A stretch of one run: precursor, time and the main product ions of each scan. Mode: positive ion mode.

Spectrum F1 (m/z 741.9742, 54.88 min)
184.1151,100
185.0800,35
402.8590,10
408.7991,12
441.6660,8
450.7161,25
453.7700,8
480.7710,10
493.0081,11
507.7371,10
514.1230,11
534.9371,36
535.3820,7
555.8481,12
612.1511,10
617.0051,25
721.8331,13
740.0291,12

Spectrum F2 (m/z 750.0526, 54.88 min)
88.1121,100
89.0941,6
102.0690,16
184.1470,11
370.3250,7
425.8440,6
439.8360,10
446.7300,7
467.6851,6
514.1650,12
524.9700,9
551.1320,6
551.8240,9
607.8921,6
622.7841,8
631.8260,10
632.2840,10
710.8340,7

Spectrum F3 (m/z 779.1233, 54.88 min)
88.1220,91
386.7661,27
402.7951,33
470.7891,38
471.9000,58
486.8721,45
512.9260,33
513.8430,100
517.6230,26
517.9971,46
529.7790,24
545.8381,68
550.0051,29
566.9371,29
581.9980,35
594.8870,28
609.1550,27
719.0100,79

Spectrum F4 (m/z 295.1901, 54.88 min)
56.9920,6
72.9820,25
74.0170,6
87.0140,4
91.0390,25
91.9820,11
225.0600,46
225.9880,100
226.9330,15
228.0710,13

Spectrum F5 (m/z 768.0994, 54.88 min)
74.0110,18
102.1330,15
184.0640,64
341.3350,17
356.6981,19
357.6760,13
359.7071,19
427.3410,12
455.8921,18
468.6680,21
483.8361,32
485.2680,23
510.8831,31
526.1931,16
552.9830,100
584.7941,13
705.3480,15
723.1551,18

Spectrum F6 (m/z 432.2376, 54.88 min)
74.0461,18
88.0280,9
99.0030,10
119.0650,100
133.0080,12
135.1030,40
210.9461,4
281.0321,7
316.2650,4
346.0131,5
361.9050,6
362.2520,7
414.1680,9

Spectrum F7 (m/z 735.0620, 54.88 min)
74.0020,33
382.8781,32
438.6920,16
466.8420,38
470.3461,15
508.7570,15
509.1180,43
511.9380,26
512.8130,17
515.7841,17
524.0001,24
537.8130,16
539.9310,17
550.9460,100
555.9490,15
582.9050,34
617.9750,18
656.9341,46

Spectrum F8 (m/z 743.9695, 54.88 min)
88.1120,40
184.1231,100
287.2161,18
414.8950,34
415.7240,40
416.1221,21
431.6681,24
456.7381,38
457.9180,21
471.8061,17
494.4030,21
498.0120,30
499.7071,24
513.7540,18
514.8410,29
541.8500,49
623.8621,95
729.1390,20

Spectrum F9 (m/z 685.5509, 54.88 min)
70.9811,7
94.9730,5
226.7420,5
229.2170,5
239.2121,12
285.2170,6
299.1140,11
355.1720,5
356.0200,21
359.0610,22
360.0610,42
371.0630,6
372.8480,7
429.1991,26
430.0871,23
521.3560,6
570.7150,100
657.5671,13

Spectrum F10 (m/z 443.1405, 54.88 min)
56.9561,7
71.0130,12
121.0510,4
139.1071,17
185.1310,35
203.0580,100
221.0960,4
239.1051,4
240.0540,5

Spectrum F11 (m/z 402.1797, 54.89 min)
73.0401,23
99.0461,100
100.1110,33
149.0410,18
150.0510,13
166.9810,18
171.1100,18
221.0701,23
222.0750,39
225.1010,70
226.0280,69
228.0751,14
239.0450,41
240.0350,60
295.0960,20
296.0901,70
300.0200,28
314.1910,25

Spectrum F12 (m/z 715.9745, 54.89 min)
356.8290,28
384.8380,74
399.7750,36
400.8311,21
426.7900,81
441.9030,32
468.8491,72
483.6720,18
484.0070,20
510.9130,100
514.8580,45
515.8470,19
521.7960,17
543.0520,32
563.9320,26
564.9900,19
578.9350,68
606.0880,56

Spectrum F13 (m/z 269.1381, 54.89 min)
54.9650,25
55.9521,10
57.0710,85
71.0670,45
84.1180,13
85.0911,22
87.9350,17
99.0740,100
100.0520,64
109.1250,11
111.0741,15
142.8850,11
154.0350,11
158.0930,57
167.9731,18
170.0470,13
200.0780,14
252.0990,15

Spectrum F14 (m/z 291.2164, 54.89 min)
56.9490,53
58.9831,11
95.0660,9
100.9790,12
105.0470,19
109.0151,12
121.0840,100
123.0430,23
133.1520,12
135.1010,9
148.9560,10
163.0140,9
175.0610,9
178.9840,10
197.0450,33
212.9811,13
231.1890,10
249.0390,12

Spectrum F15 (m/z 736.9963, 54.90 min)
74.0450,28
102.1200,32
384.7291,35
399.7350,13
441.7990,10
468.8550,55
482.7610,15
483.8631,20
510.9830,79
525.8030,39
537.8701,13
552.9641,100
584.9890,10
616.7430,10
619.7661,20
658.4390,15
658.7700,34
659.1260,23

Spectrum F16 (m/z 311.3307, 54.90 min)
56.9641,4
73.0100,10
83.0390,5
91.0051,29
97.0291,4
221.0760,84
225.0720,39
227.0190,8
239.0251,100

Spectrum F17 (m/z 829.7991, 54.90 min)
83.0130,6
95.0961,7
109.0450,5
184.0130,23
523.5520,33
570.5560,100
608.0430,5
646.4320,4

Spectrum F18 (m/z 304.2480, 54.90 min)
54.9610,4
68.9961,53
71.0080,4
74.0590,7
88.1051,14
99.0461,9
101.0490,5
111.0940,100
113.0360,32
199.0960,6
215.0371,10
244.1430,4
276.1120,4

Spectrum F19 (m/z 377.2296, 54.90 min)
71.0431,5
88.1170,7
102.1160,100
336.2561,21

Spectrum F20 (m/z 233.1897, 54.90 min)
57.0111,98
58.9980,48
69.0371,31
74.0050,28
81.0051,29
95.0330,32
105.0451,35
109.1310,31
118.8910,28
121.0330,39
135.1090,34
149.1200,45
159.0400,41
163.1291,50
175.0341,29
177.1020,100
177.9791,31
214.9070,27

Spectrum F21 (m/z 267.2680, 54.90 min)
54.9590,11
57.0300,100
68.9721,10
80.9710,13
95.0620,12
97.0601,16
99.0950,19
101.0620,9
107.1010,14
111.0590,10
121.1031,15
123.1670,14
137.0581,9
147.0290,12
149.0950,17
151.0500,15
207.0781,12
249.0801,22

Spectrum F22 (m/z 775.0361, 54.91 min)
314.3381,35
315.2340,36
355.7090,21
383.8100,48
425.8470,74
467.8801,54
468.3440,19
482.7920,30
509.9490,100
513.8220,49
525.9581,24
541.9000,38
551.9000,26
563.8410,28
577.9520,39
590.8730,31
604.9860,54
714.9431,60

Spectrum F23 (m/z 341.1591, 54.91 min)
57.0201,13
71.0250,8
72.9911,68
75.0270,6
80.9050,5
90.9991,52
99.1020,100
325.0540,28

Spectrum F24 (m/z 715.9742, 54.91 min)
357.9330,41
384.6950,28
385.8090,55
426.7720,32
427.8920,86
441.8011,19
442.7600,31
469.8720,56
485.0060,35
510.9500,33
511.9110,100
515.7531,40
522.8840,24
543.8521,57
551.8460,19
565.9150,25
580.0220,58
607.0010,40

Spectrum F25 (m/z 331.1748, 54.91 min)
57.0641,11
70.9471,8
72.9081,7
81.0611,11
91.1210,9
95.0300,11
97.0981,5
98.9650,100
101.9610,7
108.9120,8
148.9520,5
175.1351,6
176.9661,6
228.9120,22
242.1801,5
270.7730,6
271.1240,13
313.1551,12

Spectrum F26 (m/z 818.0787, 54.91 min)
285.1960,26
373.0730,31
386.6530,22
386.9810,27
417.9420,31
442.9720,31
443.8060,33
471.1160,23
510.8870,66
512.9750,40
527.7551,56
528.8301,45
554.9670,100
559.7791,27
584.9031,25
587.0350,27
619.9710,39
703.5840,37

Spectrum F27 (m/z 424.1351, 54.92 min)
56.9570,22
89.0340,12
99.0600,100
100.9190,8
102.0440,7
133.1461,11
170.7950,4
177.0191,7
239.1150,14
340.3720,5
342.1160,5
352.2811,6
353.3430,20
353.8520,90
356.6640,8
364.0581,7
381.7840,44
397.9451,5

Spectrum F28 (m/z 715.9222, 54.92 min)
121.1620,22
383.7890,54
397.8320,14
398.6880,14
425.7970,66
440.9150,14
467.9510,19
482.7480,17
483.0920,13
509.9250,100
514.0800,14
520.7560,21
541.8881,17
548.7930,12
562.7680,20
577.9660,48
590.8600,26
605.0120,42

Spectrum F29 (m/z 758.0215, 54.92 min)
184.1921,29
355.7340,33
383.7411,76
399.6740,30
400.1620,30
425.7310,38
440.6650,29
467.6910,42
468.0230,70
481.8570,40
509.9440,87
524.8550,100
525.8370,30
551.8221,73
552.3170,35
583.8000,34
636.8260,28
697.1620,32

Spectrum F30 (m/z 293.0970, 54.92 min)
57.0261,10
58.9121,14
69.0790,6
71.0270,6
83.0500,7
95.0730,7
101.0540,100
109.0790,6
121.0160,5
122.9980,82
149.0291,18
163.1261,6
197.0821,10
219.2291,6
233.0431,7
257.0390,5
278.8610,6
293.0990,44

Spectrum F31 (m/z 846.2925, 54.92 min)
91.0700,25
148.9180,20
166.9840,25
220.9600,78
224.8030,50
225.1600,81
226.8350,20
239.0870,76
286.3421,65
295.0940,53
299.1370,100
338.8210,29
355.0550,23
369.2241,31
508.8721,26
573.5360,41
720.1240,21
761.6040,25

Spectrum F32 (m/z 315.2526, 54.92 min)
56.9760,61
58.0420,25
71.0080,47
81.0290,50
91.0650,44
95.1280,29
102.0780,60
121.0380,44
122.1400,34
139.0540,92
140.0551,66
149.0160,37
185.9700,31
203.0340,92
204.1050,100
216.1261,74
226.9881,34
298.1040,30

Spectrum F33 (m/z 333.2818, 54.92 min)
56.9690,28
69.0250,23
81.0231,23
88.0800,19
94.9901,40
96.9960,57
98.9580,31
119.0770,31
123.1230,31
133.1570,60
137.0440,23
147.0640,19
148.9970,37
162.9710,20
165.1070,35
197.0450,100
291.1440,59
315.3730,44

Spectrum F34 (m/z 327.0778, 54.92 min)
56.9370,8
69.0680,5
72.8900,6
91.1090,5
99.0020,19
102.0080,5
220.9861,75
224.8101,15
225.1490,20
226.9721,4
239.0730,100

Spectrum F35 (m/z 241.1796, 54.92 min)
55.0360,37
57.0680,100
69.0350,56
73.0300,28
81.0460,27
83.0430,76
84.9850,30
94.9430,51
96.9530,58
104.9520,37
108.9641,36
111.0680,29
156.9251,32
166.9460,27
180.9200,29
185.0701,47
213.0801,25
223.0570,79

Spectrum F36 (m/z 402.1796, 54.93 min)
56.9210,33
71.0270,59
90.9891,27
99.0601,28
123.0630,43
148.9160,64
167.0040,35
169.0190,24
223.9521,30
225.9821,46
226.9940,72
228.0420,69
239.1820,24
240.9371,27
296.0310,28
298.0050,100
363.4250,21
373.2931,22

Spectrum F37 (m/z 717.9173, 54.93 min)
184.1500,37
358.9401,34
386.7380,85
400.8050,79
428.8391,89
443.6891,31
469.7880,26
470.7401,77
484.7650,30
485.7420,38
510.8160,30
513.0240,97
523.9280,100
544.9170,42
552.9600,43
565.9550,57
580.8850,75
607.9971,48

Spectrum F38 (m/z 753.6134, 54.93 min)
86.0960,5
184.0210,100
185.0550,31
186.0480,11

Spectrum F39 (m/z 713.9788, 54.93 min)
354.8290,53
369.6831,20
370.6800,20
382.9190,86
397.8751,50
423.7231,26
424.7910,77
439.7910,46
466.8400,61
481.5661,24
508.8730,100
512.7791,60
540.7460,32
541.1980,19
547.9551,21
576.9200,49
589.9360,29
604.1241,43

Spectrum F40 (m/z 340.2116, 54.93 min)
56.9390,100
69.0540,37
83.0690,36
85.0510,21
97.0820,22
111.0220,22
137.0071,21
148.9831,24
154.9411,20
164.9801,31
182.0510,23
193.1010,26
210.1460,47
213.1590,46
221.0480,32
227.0670,39
249.1920,63
267.2400,39

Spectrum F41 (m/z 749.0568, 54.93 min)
86.1150,5
88.0930,100
89.0560,11
495.3851,10
500.2880,6
500.8091,6
511.1060,5
514.9420,6
535.9700,5
537.8940,5
561.0981,5
577.8890,5
583.9200,5
601.4340,6
619.8541,18
620.2480,5
622.8531,6
739.9440,7

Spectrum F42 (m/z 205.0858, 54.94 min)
55.0080,26
69.0090,23
87.9850,34
106.9661,23
114.8891,54
118.0021,35
120.9881,43
122.0741,44
123.9900,23
132.9270,85
136.0920,33
143.0191,25
144.9240,22
149.0320,50
150.0040,100
163.9240,22
178.1130,49
188.0120,33

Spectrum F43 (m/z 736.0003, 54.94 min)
74.0910,48
102.1011,100
383.7211,16
425.7531,24
428.9661,12
440.7771,21
467.8580,32
483.0641,13
509.8160,35
524.9430,30
551.9840,56
584.1580,32
618.7040,16
619.1500,13
620.9930,29
657.9630,33
662.2281,16
675.8610,16

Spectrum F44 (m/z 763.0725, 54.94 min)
70.9660,25
88.0550,65
102.9280,32
184.1281,68
286.2151,64
325.6570,24
355.9870,23
356.9910,20
370.9400,19
383.0220,22
440.7861,28
453.7430,33
539.9380,19
551.8360,27
619.8920,100
621.8331,36
722.4670,20
745.5700,18

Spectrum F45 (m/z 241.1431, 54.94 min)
54.9620,59
56.9530,100
69.0400,81
70.9980,37
72.9441,25
83.0461,47
95.0770,35
105.1120,52
109.0740,26
110.9891,33
121.0721,42
124.9951,27
135.0890,39
167.1160,27
185.0200,34
199.0360,27
213.1980,27
223.0600,55

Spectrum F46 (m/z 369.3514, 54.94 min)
54.9851,5
56.9801,17
72.9901,31
83.0450,5
91.0611,32
101.0500,42
111.0340,73
129.1030,100
147.0300,44
148.9541,8
151.0530,5
167.0260,10
268.9720,8
285.0440,48
299.1130,7
301.1010,12
355.1260,19
357.7610,50

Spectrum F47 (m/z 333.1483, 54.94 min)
56.9630,33
81.0370,20
88.9870,17
97.0941,59
99.0060,62
100.9680,20
119.1561,43
120.9920,27
133.1170,40
148.9890,28
150.9480,17
163.1440,38
196.9621,100
272.9810,16
291.0340,42
304.7370,18
315.0780,23
318.1290,20

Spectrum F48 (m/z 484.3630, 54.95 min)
59.9780,5
73.9801,9
89.0870,12
100.9040,16
102.1070,100
133.0371,4
253.1841,5
267.2240,5
327.0990,5
356.7340,8
372.7921,7
400.6571,7

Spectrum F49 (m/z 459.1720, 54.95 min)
73.0541,31
90.9350,20
102.0721,22
149.0440,57
150.0700,27
158.9811,23
167.0121,46
221.0850,58
222.0080,54
225.0160,100
226.0660,57
226.8951,25
238.8030,36
239.2720,28
240.1290,75
282.1320,21
299.0431,70
300.1411,71

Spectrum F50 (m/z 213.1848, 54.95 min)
54.9600,60
56.9870,100
67.0090,30
69.0381,78
79.0411,16
80.9380,28
83.0141,43
95.1110,26
97.1040,28
99.1011,39
109.0760,38
126.1591,26
141.1160,32
156.9630,30
167.0631,26
171.1580,23
185.1320,21
195.0710,17

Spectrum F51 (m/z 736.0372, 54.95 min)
74.0850,52
102.0970,100
355.6630,11
383.6581,11
384.8770,9
425.7760,24
438.8761,12
467.7600,32
509.9410,17
512.0090,9
512.8860,14
516.6000,13
524.7990,26
538.9900,19
552.2060,52
584.0690,21
657.9830,21
658.3510,10

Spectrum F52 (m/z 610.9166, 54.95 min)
72.8900,13
91.1150,9
149.0350,8
221.1700,16
222.2060,9
239.1161,14
240.0981,11
284.8640,15
285.1850,15
285.9691,11
299.9741,15
355.0230,54
356.0490,100
401.9020,10
426.7831,24
468.8210,8
510.7910,23
542.9670,8

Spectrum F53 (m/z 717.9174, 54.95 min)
184.0610,60
385.8030,51
400.9070,54
428.7280,38
468.7700,39
470.8540,37
471.6800,66
472.0551,66
485.9691,46
499.7470,46
511.8961,36
513.8621,100
524.7711,98
545.8220,47
552.8890,59
566.8580,59
582.0020,65
608.9351,59

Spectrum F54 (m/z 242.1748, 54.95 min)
56.9541,96
57.9070,50
70.0190,49
71.0590,33
72.9960,38
80.9860,39
83.0540,47
85.0351,53
87.9571,59
95.0080,41
98.0850,43
120.9590,36
142.0811,48
182.0270,89
185.1301,48
187.9121,53
199.8631,100
200.2021,54

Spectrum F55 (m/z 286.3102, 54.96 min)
54.9040,22
56.9650,100
68.9911,21
71.0480,52
71.9590,12
83.0310,23
88.0481,19
97.0450,17
98.9980,18
111.0771,15
125.0961,13
137.9940,14
181.0301,17
225.9911,29
240.1731,11
244.0591,22
268.0511,16
269.9240,32

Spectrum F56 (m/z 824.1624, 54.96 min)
88.0711,34
101.8760,16
469.0080,16
484.8311,21
486.4280,17
487.7300,17
511.2420,21
521.5671,19
524.7380,20
525.7451,22
552.0281,27
552.8080,66
553.1160,56
584.8890,100
585.2300,18
598.1390,15
660.0540,17
818.6760,15

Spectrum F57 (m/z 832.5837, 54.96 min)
81.1081,11
86.0870,23
148.9240,23
184.0920,100
239.0850,23
281.1071,14
285.1270,18
299.1060,29
354.9950,47
355.3270,18
358.9220,24
506.5240,13
533.9460,13
627.5610,19
649.3450,67
649.6920,41
773.4301,62
773.7990,17

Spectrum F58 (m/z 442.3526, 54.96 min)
56.9491,9
59.0170,21
60.0200,27
72.9631,5
74.0461,8
88.0930,100
99.0391,44
100.1140,11
102.1090,27
117.0730,6
233.1480,5
335.0630,4
352.8430,11
353.3581,4
356.7720,11

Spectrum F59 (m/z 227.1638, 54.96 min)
54.9361,100
68.9700,5
72.9881,21
83.1090,54
100.0520,8
121.1560,6

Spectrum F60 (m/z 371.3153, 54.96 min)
72.9841,44
74.9420,18
90.9781,100
93.0350,20
101.0350,13
110.9930,22
129.0680,19
130.0000,17
147.0161,14
169.1270,13
270.9040,18
285.0700,48
287.0310,98
354.9620,23
357.0220,42
357.3611,24
357.7710,12
360.0321,11

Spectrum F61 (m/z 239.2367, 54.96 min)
57.0041,23
71.0041,8
73.0811,46
81.1080,10
83.0390,8
88.9980,18
91.0061,56
95.0100,8
105.0561,23
109.1100,7
119.0711,7
123.1140,12
133.0790,9
149.0560,9
163.0630,8
193.0790,7
197.1261,9
221.0930,100

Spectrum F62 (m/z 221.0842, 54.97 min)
57.0560,7
68.9900,4
73.0141,29
74.0431,5
75.0201,10
91.0411,27
93.0100,14
95.1020,5
107.0401,4
121.0910,4
148.9830,100
177.0200,9
209.0470,12

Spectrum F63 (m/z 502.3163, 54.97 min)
73.9980,18
88.0741,100
89.0060,5
102.1160,5
119.1201,10
308.3661,7
484.2300,6

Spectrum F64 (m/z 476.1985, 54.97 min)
88.0720,68
141.9960,82
149.0050,37
150.9891,42
166.9901,43
223.0500,59
225.8601,40
227.0961,85
228.0081,38
239.0520,61
240.1060,75
241.1750,44
242.0311,40
296.0570,35
300.1220,38
301.0610,51
302.0690,53
372.0810,100

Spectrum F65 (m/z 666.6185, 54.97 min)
96.9541,7
102.0950,11
108.9501,8
135.1780,24
146.9660,8
161.0721,20
188.9720,8
219.0351,10
233.0650,7
247.1661,7
259.1530,7
285.0200,8
287.2790,15
288.2861,7
369.2851,100
370.3300,30
371.2801,39
650.7090,14

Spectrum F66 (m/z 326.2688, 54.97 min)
56.9880,16
58.9860,36
71.0520,8
85.0170,6
88.1040,16
89.0311,9
95.0141,5
164.9930,9
183.0530,12
187.9011,5
217.0260,5
224.1260,5
242.0320,100
283.9141,4
284.2561,5
308.1880,6

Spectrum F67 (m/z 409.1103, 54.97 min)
56.9440,18
95.1211,12
121.0490,13
195.0090,11
197.0471,17
218.9390,8
229.0031,87
230.9451,11
246.8560,9
270.9990,100
352.9731,12
353.3810,9
354.7790,10
356.8800,20
367.0670,19
373.1810,12
376.9730,8
380.9940,14

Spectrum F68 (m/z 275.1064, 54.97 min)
45.0030,14
57.0590,23
69.0350,12
81.0160,10
95.0790,20
105.1090,100
106.9610,13
109.0211,10
135.0680,11
161.0231,11
173.1181,10
176.9520,10
190.9620,15
197.0710,60
201.1010,15
219.0861,11
233.2170,16
256.9710,11

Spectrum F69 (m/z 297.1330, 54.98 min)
54.8990,20
57.0260,23
68.9690,9
71.0190,9
72.9930,27
75.0230,9
81.1111,15
83.0491,12
84.8810,6
90.9760,18
93.0901,10
199.1060,7
225.1420,36
226.0130,18
227.0040,100
228.9610,17
281.1310,12
283.0870,17

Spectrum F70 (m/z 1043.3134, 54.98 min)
355.7921,11
356.8660,29
384.8451,51
399.6920,11
400.8600,21
424.7220,14
426.7650,66
468.9920,100
483.7850,13
510.8560,47
525.9810,43
552.0291,18
552.7670,43
553.0720,77
564.8840,12
584.0341,14
584.9890,28
698.9330,23

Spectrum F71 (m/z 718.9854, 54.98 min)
356.7180,63
384.8580,42
386.9060,40
400.7170,44
426.9201,45
427.7141,76
429.7380,42
496.7951,60
510.8990,72
513.8431,87
524.9460,88
538.8600,43
553.9280,52
566.9570,52
581.9211,100
619.9560,54
658.6151,45
658.9480,57

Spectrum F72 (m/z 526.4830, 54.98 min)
71.0630,27
82.9201,31
88.1000,20
88.9271,86
102.0590,58
123.1590,18
133.0200,74
240.9980,18
327.1140,27
367.2521,23
372.8170,83
376.1780,18
400.0751,38
400.9160,100
401.4480,19
441.7940,20
442.8250,68
509.3180,22

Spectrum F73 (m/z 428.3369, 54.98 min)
57.0000,16
71.0421,19
71.9500,4
74.0110,7
121.1461,11
122.1510,6
139.0880,27
140.0410,15
185.0961,20
186.0600,16
203.0520,100
204.0980,57

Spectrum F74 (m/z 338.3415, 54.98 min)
56.9590,100
69.0321,20
70.9490,20
83.0690,24
100.0991,52
102.0140,27
111.1030,20
123.0951,20
149.0071,22
182.2000,29
210.1751,36
213.0741,31
221.1370,38
227.1600,46
249.2580,73
267.1320,28
277.1651,37
326.3791,19

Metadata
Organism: Homo sapiens
Mass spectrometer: Orbitrap Eclipse
Sample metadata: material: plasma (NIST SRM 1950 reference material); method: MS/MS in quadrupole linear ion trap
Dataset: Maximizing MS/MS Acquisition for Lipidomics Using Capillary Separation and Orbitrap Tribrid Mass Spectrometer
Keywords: lipidomics, nanoLC, tribrid instrument
MassIVE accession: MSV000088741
